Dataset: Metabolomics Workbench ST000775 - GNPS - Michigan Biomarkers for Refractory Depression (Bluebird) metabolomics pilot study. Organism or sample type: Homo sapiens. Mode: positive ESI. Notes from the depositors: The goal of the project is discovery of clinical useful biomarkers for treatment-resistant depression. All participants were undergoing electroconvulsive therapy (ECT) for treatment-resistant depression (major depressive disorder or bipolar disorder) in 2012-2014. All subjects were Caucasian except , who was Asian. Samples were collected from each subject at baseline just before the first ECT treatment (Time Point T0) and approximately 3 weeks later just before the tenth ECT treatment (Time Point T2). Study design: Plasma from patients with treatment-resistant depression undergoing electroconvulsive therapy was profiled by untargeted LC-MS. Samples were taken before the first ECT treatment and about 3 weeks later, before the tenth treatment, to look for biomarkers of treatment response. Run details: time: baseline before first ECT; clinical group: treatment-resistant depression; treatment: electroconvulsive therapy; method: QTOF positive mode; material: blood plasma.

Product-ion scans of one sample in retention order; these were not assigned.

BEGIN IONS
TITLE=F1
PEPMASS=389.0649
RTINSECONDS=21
195.027 100
177.036 70
116.963 25
371.038 23
283.038 21
372.209 15
230.036 8
336.039 8
71.035 4
88.060 4
302.112 4
351.011 4
134.973 4
152.978 3
END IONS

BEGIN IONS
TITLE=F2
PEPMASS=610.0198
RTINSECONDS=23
112.896 100
292.876 97
294.875 79
136.941 67
114.894 63
270.828 45
316.920 43
234.920 39
332.895 32
308.851 32
310.842 31
268.830 30
511.765 28
286.808 27
END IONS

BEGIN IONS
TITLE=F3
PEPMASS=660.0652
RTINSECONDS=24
292.878 100
294.873 75
136.942 63
112.896 61
562.759 45
234.916 43
308.851 41
464.785 38
332.892 37
548.786 36
270.831 34
114.892 33
316.917 31
310.847 29
END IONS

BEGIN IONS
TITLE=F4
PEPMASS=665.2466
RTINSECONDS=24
665.242 100
292.875 33
315.135 33
234.920 30
605.234 29
136.940 27
647.232 26
529.209 25
587.209 23
294.876 22
112.895 18
566.745 16
554.868 14
315.099 14
END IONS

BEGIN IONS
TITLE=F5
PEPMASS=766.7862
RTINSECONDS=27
292.875 100
766.795 83
570.832 60
586.810 52
488.831 49
472.855 42
668.808 35
316.923 31
308.851 27
234.918 18
332.905 16
390.857 14
218.943 13
594.887 13
END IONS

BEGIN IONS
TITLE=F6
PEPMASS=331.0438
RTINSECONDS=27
331.047 100
270.948 47
287.057 39
269.044 26
225.055 23
207.044 16
251.033 11
181.063 8
195.045 6
232.993 6
124.007 5
243.068 5
163.057 5
109.993 4
END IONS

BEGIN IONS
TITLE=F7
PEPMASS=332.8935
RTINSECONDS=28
136.940 100
234.918 71
332.894 19
272.945 2
234.174 1
END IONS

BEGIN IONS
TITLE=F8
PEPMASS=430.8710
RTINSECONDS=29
234.917 100
136.940 90
332.894 72
370.999 38
369.005 12
370.005 3
234.950 3
176.882 3
267.090 2
267.138 2
236.914 2
234.176 2
333.079 2
112.895 2
END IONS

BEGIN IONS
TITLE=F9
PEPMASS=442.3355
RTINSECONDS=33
425.308 100
442.339 74
175.133 19
117.091 14
59.051 11
233.175 9
405.948 6
291.227 6
405.966 5
382.267 4
291.209 3
431.447 3
423.949 3
389.271 3
END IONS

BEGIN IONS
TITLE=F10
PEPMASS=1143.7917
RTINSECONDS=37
393.286 100
768.537 76
376.259 55
751.511 31
1143.790 18
END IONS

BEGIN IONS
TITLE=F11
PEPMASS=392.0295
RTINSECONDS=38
332.051 100
376.260 48
269.051 23
288.062 15
226.056 14
331.039 13
270.056 12
357.271 12
375.241 11
252.036 9
287.052 7
208.055 6
207.044 6
272.129 5
END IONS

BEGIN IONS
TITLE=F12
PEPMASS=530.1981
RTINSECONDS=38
530.192 100
341.115 86
512.182 12
409.141 6
412.158 5
484.165 4
162.091 4
342.086 4
295.100 3
460.214 3
87.042 2
487.949 1
342.128 1
242.093 1
END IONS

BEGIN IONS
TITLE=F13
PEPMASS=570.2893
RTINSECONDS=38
195.036 100
570.285 98
116.968 13
134.978 4
376.255 2
535.391 2
152.987 1
568.479 1
376.277 1
END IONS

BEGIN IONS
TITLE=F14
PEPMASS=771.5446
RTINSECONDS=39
378.265 100
377.262 98
395.290 44
394.289 43
379.268 42
376.259 39
771.548 36
396.296 19
393.286 17
754.521 15
414.221 5
415.220 3
754.571 3
377.746 1
END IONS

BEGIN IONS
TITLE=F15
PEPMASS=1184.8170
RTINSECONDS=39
434.312 100
809.555 39
1184.811 14
END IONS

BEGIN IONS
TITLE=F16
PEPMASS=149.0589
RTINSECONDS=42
149.061 100
105.035 69
77.040 52
51.025 7
65.039 5
121.032 4
93.034 3
53.042 3
50.020 2
END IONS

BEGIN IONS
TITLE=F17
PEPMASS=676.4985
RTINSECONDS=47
616.175 100
659.490 29
117.091 5
398.242 5
557.165 4
175.132 4
291.220 3
614.186 3
616.372 3
233.175 2
59.051 2
467.338 2
350.255 2
674.354 2
END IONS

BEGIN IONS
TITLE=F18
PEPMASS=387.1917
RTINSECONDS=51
387.194 100
331.130 85
370.188 79
314.122 51
175.016 33
313.122 17
275.068 10
231.078 6
257.058 5
258.063 5
228.046 4
83.051 4
369.182 3
227.046 3
END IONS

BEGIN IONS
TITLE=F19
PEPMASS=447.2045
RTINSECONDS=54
447.206 100
365.140 31
195.036 29
253.092 17
353.187 12
165.032 11
429.344 10
429.319 8
116.968 7
430.287 6
430.246 5
297.125 5
387.319 5
59.061 5
END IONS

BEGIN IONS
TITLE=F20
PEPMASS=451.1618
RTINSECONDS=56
451.165 100
395.101 81
390.975 41
331.132 39
175.018 25
433.160 24
331.153 21
387.195 17
117.009 13
398.328 12
393.251 12
227.047 12
59.064 10
275.074 8
END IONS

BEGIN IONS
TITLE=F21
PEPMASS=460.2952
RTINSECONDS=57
363.312 100
380.333 34
460.299 14
195.125 12
257.254 7
389.343 7
89.060 6
133.087 6
425.353 4
119.084 4
443.258 3
443.189 2
443.297 2
177.114 2
END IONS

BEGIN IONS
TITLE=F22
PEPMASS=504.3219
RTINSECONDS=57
407.337 100
424.364 84
504.317 40
239.150 10
443.987 10
383.968 10
257.254 9
133.086 8
461.997 7
444.008 5
89.061 4
100.123 4
383.985 4
100.111 4
END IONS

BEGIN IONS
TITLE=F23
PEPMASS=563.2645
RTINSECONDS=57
563.262 100
59.062 22
466.395 10
195.033 8
503.308 7
503.287 5
546.378 4
461.223 3
338.887 3
399.276 1
END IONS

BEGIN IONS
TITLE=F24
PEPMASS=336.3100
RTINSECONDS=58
195.035 100
319.317 96
277.181 82
277.024 60
336.310 56
319.279 37
283.227 34
161.095 32
237.089 28
318.281 27
174.927 27
201.120 22
116.965 17
216.053 15
END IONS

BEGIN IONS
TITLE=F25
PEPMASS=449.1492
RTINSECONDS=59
449.148 100
393.083 79
431.357 10
337.025 10
195.029 7
260.994 6
337.007 5
365.128 5
403.350 4
279.223 3
261.017 3
59.061 3
414.370 3
181.023 3
END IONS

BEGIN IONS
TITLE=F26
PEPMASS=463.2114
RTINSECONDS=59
463.211 100
381.107 17
59.063 14
376.268 12
376.252 11
365.132 8
59.073 3
381.341 2
381.129 2
59.080 2
88.078 2
365.145 2
364.304 2
383.074 1
END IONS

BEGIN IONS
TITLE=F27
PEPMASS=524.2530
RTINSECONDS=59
451.162 100
395.101 30
331.130 22
524.252 12
507.238 11
377.092 11
433.151 10
387.194 8
450.146 5
386.299 4
175.008 3
339.030 3
449.729 2
489.339 2
END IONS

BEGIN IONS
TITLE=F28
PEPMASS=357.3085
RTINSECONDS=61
59.062 100
357.307 30
340.206 12
296.995 11
236.981 10
214.949 10
340.249 9
176.950 9
58.065 5
294.303 3
239.133 3
END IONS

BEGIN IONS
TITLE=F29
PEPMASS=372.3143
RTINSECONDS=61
372.312 100
269.270 32
355.097 13
85.030 9
355.217 8
275.260 7
313.233 6
268.273 5
355.112 4
195.035 3
211.205 2
59.066 2
315.145 2
176.025 2
END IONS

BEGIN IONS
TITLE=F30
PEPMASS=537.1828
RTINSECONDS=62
195.037 100
537.178 24
116.966 11
477.283 9
519.412 7
501.383 6
134.977 6
502.390 6
372.942 3
484.391 3
END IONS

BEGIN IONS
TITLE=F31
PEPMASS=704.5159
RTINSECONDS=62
704.511 100
607.417 18
163.075 13
687.484 12
133.081 5
362.192 5
607.482 5
327.019 5
345.161 4
344.157 4
177.112 3
361.172 3
360.194 3
687.518 2
END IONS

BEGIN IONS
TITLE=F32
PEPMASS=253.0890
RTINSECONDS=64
195.036 100
116.968 53
59.062 39
253.088 14
134.979 4
88.936 3
152.992 3
203.183 2
114.950 2
147.115 2
161.133 1
195.865 1
END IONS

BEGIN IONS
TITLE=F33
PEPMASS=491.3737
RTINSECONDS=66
394.361 100
377.324 85
432.227 35
474.284 29
456.319 22
432.196 21
234.889 21
387.262 20
195.035 18
431.212 14
431.253 14
386.997 13
59.063 10
100.115 10
END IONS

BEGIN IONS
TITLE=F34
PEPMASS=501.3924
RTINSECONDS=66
466.338 100
397.020 99
360.262 82
396.980 53
419.198 41
217.019 19
483.377 15
441.126 14
393.304 13
59.071 5
END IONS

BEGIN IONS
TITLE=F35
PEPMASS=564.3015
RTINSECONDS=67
505.236 100
443.992 87
505.219 79
482.400 50
383.974 44
59.062 26
505.260 25
504.051 25
146.997 18
504.290 17
104.110 15
239.126 12
358.171 11
503.307 8
END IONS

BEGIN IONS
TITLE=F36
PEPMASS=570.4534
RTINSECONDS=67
570.453 100
195.035 50
184.072 48
371.231 35
512.345 16
553.401 15
449.143 14
535.386 13
133.088 12
185.075 12
116.971 8
125.013 7
277.221 7
237.151 6
END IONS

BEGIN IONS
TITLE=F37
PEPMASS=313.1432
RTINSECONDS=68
149.023 100
91.056 69
205.088 19
279.238 5
119.083 4
118.081 4
195.036 4
100.114 4
57.071 2
131.136 1
END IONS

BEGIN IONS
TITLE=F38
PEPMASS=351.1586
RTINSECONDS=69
277.094 100
193.065 45
319.230 35
187.020 18
319.216 17
292.998 17
133.025 15
231.071 10
259.083 5
END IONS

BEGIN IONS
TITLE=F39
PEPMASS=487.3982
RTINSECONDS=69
434.376 100
470.407 95
485.873 87
416.355 86
317.271 47
427.011 45
281.246 37
416.381 36
426.983 27
111.116 18
406.365 18
195.031 12
148.892 11
153.126 5
END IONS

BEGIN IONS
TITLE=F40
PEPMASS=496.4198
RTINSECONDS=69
496.414 100
184.074 61
283.180 44
185.073 18
399.310 16
377.132 15
186.078 14
479.385 13
478.310 9
461.381 9
89.065 9
217.020 7
399.291 6
173.150 6
END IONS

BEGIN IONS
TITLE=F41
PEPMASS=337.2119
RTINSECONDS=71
59.063 100
337.208 44
279.096 22
279.117 5
277.014 5
201.044 4
157.013 3
155.083 3
216.942 3
174.920 2
59.985 1
END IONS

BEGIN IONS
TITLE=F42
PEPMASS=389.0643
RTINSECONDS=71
195.036 100
116.967 26
371.053 19
389.066 4
134.979 4
152.987 3
372.229 2
371.311 1
159.010 1
END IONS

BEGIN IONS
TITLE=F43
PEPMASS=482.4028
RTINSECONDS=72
184.073 100
482.406 66
465.374 50
283.179 49
447.358 49
429.337 45
464.310 23
411.331 18
447.341 15
133.086 10
465.341 9
235.162 9
403.356 9
86.094 9
END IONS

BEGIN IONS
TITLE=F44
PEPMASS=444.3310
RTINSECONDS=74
444.328 100
427.306 82
315.181 53
165.091 9
89.061 8
121.065 7
133.086 7
233.192 6
277.210 4
409.328 4
209.122 4
281.255 4
277.230 3
427.226 3
END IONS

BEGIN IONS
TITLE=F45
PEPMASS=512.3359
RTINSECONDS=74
512.331 100
184.073 31
391.976 14
494.308 12
327.197 11
104.109 10
477.386 8
495.390 6
431.401 5
417.348 5
495.358 4
459.361 4
441.362 4
166.064 3
END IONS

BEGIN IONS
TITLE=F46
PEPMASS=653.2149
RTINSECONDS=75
653.212 100
59.064 13
557.171 5
593.216 3
593.320 3
184.071 2
594.248 1
END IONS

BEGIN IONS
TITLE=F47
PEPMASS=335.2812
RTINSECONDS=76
256.968 100
257.007 50
233.985 48
277.081 26
END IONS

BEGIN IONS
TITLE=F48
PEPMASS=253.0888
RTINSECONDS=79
195.036 100
116.968 71
59.063 38
253.088 11
134.979 5
152.989 3
114.952 3
88.938 2
END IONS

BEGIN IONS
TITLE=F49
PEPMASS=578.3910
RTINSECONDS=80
520.339 100
184.073 14
578.391 14
502.326 6
451.161 2
104.107 2
END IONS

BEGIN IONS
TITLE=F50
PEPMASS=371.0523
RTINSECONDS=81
371.052 100
195.037 74
159.020 45
215.083 30
116.968 29
59.063 23
268.265 18
268.944 17
147.121 10
57.071 9
232.985 8
329.001 7
71.054 7
355.074 6
END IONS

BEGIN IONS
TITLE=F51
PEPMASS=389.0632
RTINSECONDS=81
195.036 100
116.968 30
371.054 21
389.068 7
134.978 5
152.989 3
329.136 1
329.005 1
END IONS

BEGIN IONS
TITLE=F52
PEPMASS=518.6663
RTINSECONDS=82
501.284 100
184.072 95
421.345 55
421.368 55
444.329 38
124.997 20
438.374 19
END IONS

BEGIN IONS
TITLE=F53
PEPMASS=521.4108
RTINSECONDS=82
184.074 100
503.333 45
185.076 27
104.108 22
125.000 7
105.111 6
519.681 5
86.097 5
338.279 4
444.256 3
166.062 2
258.112 2
END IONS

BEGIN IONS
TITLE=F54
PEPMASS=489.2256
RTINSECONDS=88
489.225 100
392.348 59
59.063 29
409.368 24
472.337 9
237.082 9
195.035 6
391.348 5
472.407 4
418.377 4
471.356 4
133.087 3
454.342 3
447.025 3
END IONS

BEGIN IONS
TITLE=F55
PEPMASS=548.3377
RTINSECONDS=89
548.344 100
184.072 46
531.380 15
369.299 7
185.078 5
449.251 4
186.075 3
530.350 2
405.228 2
428.015 2
546.655 2
124.999 1
403.233 1
293.232 1
END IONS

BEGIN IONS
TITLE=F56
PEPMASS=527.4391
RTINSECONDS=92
527.442 100
59.063 25
467.199 5
239.002 4
510.384 3
468.281 3
509.283 2
195.035 2
328.210 2
299.021 2
219.173 2
327.214 2
333.311 2
217.016 2
END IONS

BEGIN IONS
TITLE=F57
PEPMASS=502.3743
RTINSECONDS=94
502.369 100
485.347 51
359.206 17
291.231 8
133.086 5
443.277 5
247.205 4
165.090 4
121.064 3
177.113 3
89.060 2
209.116 2
313.270 1
271.152 1
END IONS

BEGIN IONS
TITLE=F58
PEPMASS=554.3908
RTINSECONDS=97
496.339 100
184.074 17
554.387 10
478.327 9
104.108 4
313.273 1
END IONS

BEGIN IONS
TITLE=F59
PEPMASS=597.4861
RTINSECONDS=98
498.347 100
535.293 64
497.341 31
518.323 24
496.329 18
104.107 17
476.234 13
184.076 11
535.333 10
536.300 10
59.062 10
459.248 9
479.269 7
517.364 6
END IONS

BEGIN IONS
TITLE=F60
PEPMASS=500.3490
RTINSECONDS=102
500.350 100
482.335 22
184.071 12
186.078 8
447.387 8
185.078 6
483.378 5
315.275 5
104.108 5
429.400 4
443.275 3
301.214 3
250.999 2
187.080 2
END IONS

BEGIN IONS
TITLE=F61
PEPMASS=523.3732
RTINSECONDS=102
184.073 100
185.077 26
505.350 9
125.001 4
521.682 3
86.097 3
104.107 1
340.294 1
87.099 1
END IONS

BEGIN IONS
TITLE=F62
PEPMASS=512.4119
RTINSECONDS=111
495.397 100
184.074 38
477.389 29
185.078 28
186.078 13
327.195 12
133.087 12
177.110 8
431.387 7
335.249 7
441.373 7
459.379 6
89.062 5
257.251 4
END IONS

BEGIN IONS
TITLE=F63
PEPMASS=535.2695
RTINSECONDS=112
535.272 100
59.062 25
475.201 15
414.956 12
255.166 5
476.205 4
518.433 4
369.281 4
195.042 3
256.957 2
256.967 2
518.398 2
414.940 2
104.108 1
END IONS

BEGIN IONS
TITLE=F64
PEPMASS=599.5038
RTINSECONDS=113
319.195 100
59.063 20
337.205 8
597.591 6
541.379 4
581.384 4
237.085 4
435.161 3
195.033 3
184.070 3
477.087 2
405.259 2
564.434 2
539.338 2
END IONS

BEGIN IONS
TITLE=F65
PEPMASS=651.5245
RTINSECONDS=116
651.531 100
59.063 12
457.320 2
349.210 2
415.211 1
634.408 1
468.168 1
634.493 1
457.350 1
554.461 1
184.069 1
649.445 1
511.303 1
END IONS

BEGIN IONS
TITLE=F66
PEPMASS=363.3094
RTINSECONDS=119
303.214 100
346.017 63
304.223 32
363.308 25
195.052 17
195.041 13
346.283 12
284.019 11
321.240 9
286.219 8
242.953 8
346.038 6
302.030 6
59.064 5
END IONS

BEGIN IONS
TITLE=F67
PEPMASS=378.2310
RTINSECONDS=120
319.196 100
279.094 19
337.205 6
320.195 5
256.964 4
361.313 4
257.971 4
201.046 3
322.023 2
320.209 2
195.036 2
100.117 2
283.146 1
59.062 1
END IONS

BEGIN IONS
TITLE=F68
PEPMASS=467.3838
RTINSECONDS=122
467.384 100
59.064 41
404.359 34
432.353 17
414.357 13
414.338 8
279.229 6
450.388 5
390.344 4
403.354 4
450.350 4
450.375 3
432.330 3
396.328 3
END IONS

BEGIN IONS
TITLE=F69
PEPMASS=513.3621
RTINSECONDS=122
513.361 100
457.152 53
184.073 9
495.346 8
186.078 7
185.078 6
232.980 5
319.194 4
187.080 4
195.034 3
393.189 2
104.106 2
496.419 2
453.294 2
END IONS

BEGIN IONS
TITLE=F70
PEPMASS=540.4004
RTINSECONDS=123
482.361 100
505.421 51
327.204 29
469.400 28
523.430 25
487.419 21
523.467 14
473.272 11
133.083 10
184.069 9
346.330 8
195.038 8
347.305 6
523.400 6
END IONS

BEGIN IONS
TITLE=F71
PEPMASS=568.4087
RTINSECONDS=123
510.354 100
184.074 17
568.405 12
492.342 7
104.108 2
374.303 1
END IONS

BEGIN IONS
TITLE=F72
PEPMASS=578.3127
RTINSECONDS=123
435.172 100
379.095 55
184.069 33
229.008 17
393.079 16
228.995 15
510.351 14
491.250 13
147.023 10
543.384 9
59.061 9
496.244 9
104.114 6
88.072 4
END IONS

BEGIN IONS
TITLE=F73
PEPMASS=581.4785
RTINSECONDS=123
523.357 100
184.073 47
477.222 22
185.078 17
522.367 10
510.435 8
59.064 7
505.357 6
195.034 4
195.047 4
104.112 3
522.277 3
101.116 3
86.097 2
END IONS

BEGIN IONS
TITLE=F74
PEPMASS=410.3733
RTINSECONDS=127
410.374 100
59.063 40
149.023 23
393.226 7
393.335 3
279.158 3
167.036 2
165.090 2
261.146 2
177.092 2
71.086 2
375.250 2
178.093 1
166.094 1
END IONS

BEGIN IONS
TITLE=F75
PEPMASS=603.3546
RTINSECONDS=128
195.038 100
543.209 30
586.408 28
568.400 21
409.334 18
483.197 17
518.305 12
560.941 11
434.154 10
116.972 9
543.388 7
544.329 6
543.059 6
115.091 6
END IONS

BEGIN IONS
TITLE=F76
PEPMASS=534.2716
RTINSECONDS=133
433.154 100
534.273 58
377.090 23
245.000 7
321.031 6
478.212 4
489.222 3
147.116 2
215.140 2
279.112 2
335.179 2
475.263 2
223.056 1
147.018 1
END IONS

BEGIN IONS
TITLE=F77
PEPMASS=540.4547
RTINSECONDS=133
505.427 100
327.203 95
523.421 75
487.408 45
469.402 32
133.085 24
459.424 15
89.060 10
195.038 8
177.111 7
239.154 7
505.465 6
389.343 6
451.359 5
END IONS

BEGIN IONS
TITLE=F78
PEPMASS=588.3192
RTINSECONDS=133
588.321 100
433.153 34
100.113 17
377.094 5
83.087 1
244.997 1
321.029 1
489.212 1
532.243 1
532.263 1
571.296 1
END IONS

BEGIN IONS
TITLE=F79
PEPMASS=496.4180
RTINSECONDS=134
184.073 100
283.178 41
478.341 24
104.106 16
238.998 14
177.111 11
133.087 11
478.319 10
479.394 9
217.019 9
461.357 6
125.001 6
195.042 6
104.119 5
END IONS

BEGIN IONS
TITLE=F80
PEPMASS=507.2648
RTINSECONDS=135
490.220 100
378.095 75
434.156 70
377.091 43
321.028 24
322.032 21
433.155 15
147.020 9
336.181 5
148.023 2
280.120 2
489.214 2
175.015 2
272.206 2
END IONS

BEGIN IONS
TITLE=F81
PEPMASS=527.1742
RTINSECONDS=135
527.169 100
184.071 10
186.074 5
185.080 5
471.095 3
471.121 3
133.084 2
509.371 1
59.065 1
525.483 1
328.190 1
471.146 1
510.386 1
134.092 1
END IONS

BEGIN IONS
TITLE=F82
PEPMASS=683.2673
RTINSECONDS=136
195.036 100
427.010 26
116.968 9
324.905 4
445.020 4
623.431 2
489.357 2
623.334 2
134.979 1
232.980 1
294.997 1
END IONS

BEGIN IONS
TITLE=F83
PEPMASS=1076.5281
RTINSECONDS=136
588.321 100
588.363 15
819.554 14
820.577 11
820.317 9
1016.427 7
433.151 7
1076.530 6
1016.303 5
819.616 4
788.820 4
1045.430 3
546.338 2
433.174 2
END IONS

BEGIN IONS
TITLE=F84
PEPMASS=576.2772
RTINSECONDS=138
576.283 100
558.456 53
412.175 39
454.189 37
433.145 33
559.297 30
88.078 26
456.161 23
516.365 22
453.186 21
474.170 21
540.457 18
541.410 18
472.198 17
END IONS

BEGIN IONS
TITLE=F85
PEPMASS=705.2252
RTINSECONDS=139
705.225 100
511.192 90
217.018 33
455.135 27
448.990 8
449.007 7
645.340 6
511.352 6
664.354 4
645.292 3
184.068 2
587.166 2
364.896 2
607.122 2
END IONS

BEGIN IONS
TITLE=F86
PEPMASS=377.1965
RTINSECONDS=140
377.198 100
256.961 33
295.195 26
317.187 20
342.305 13
313.208 9
256.980 8
116.971 6
317.021 5
147.024 5
214.956 4
196.915 4
195.039 3
98.977 3
END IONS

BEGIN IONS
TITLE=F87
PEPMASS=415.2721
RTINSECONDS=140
295.195 100
355.217 23
313.204 16
373.227 3
303.088 2
415.274 1
296.193 1
END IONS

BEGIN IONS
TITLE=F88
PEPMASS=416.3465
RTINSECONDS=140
296.198 100
295.193 25
356.219 24
314.210 18
297.272 8
399.247 6
297.285 5
59.064 5
399.340 4
399.263 4
355.227 4
381.329 3
313.210 3
297.201 2
END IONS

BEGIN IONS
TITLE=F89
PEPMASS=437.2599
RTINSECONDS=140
377.198 100
295.193 35
437.259 9
395.206 8
59.063 8
313.199 6
355.225 4
256.966 3
375.987 3
355.217 2
355.208 2
180.978 2
396.238 2
395.232 2
END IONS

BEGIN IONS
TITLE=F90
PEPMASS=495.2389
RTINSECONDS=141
239.000 100
217.017 39
495.242 37
301.079 21
301.217 17
477.390 10
435.243 9
442.370 7
197.150 5
435.164 5
459.375 4
441.375 4
395.224 4
161.131 4
END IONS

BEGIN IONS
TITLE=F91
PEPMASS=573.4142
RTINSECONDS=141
453.182 100
195.037 37
471.195 35
555.443 23
317.186 14
513.209 12
513.359 9
537.430 9
453.214 8
513.235 7
513.326 7
256.960 7
513.309 5
453.091 5
END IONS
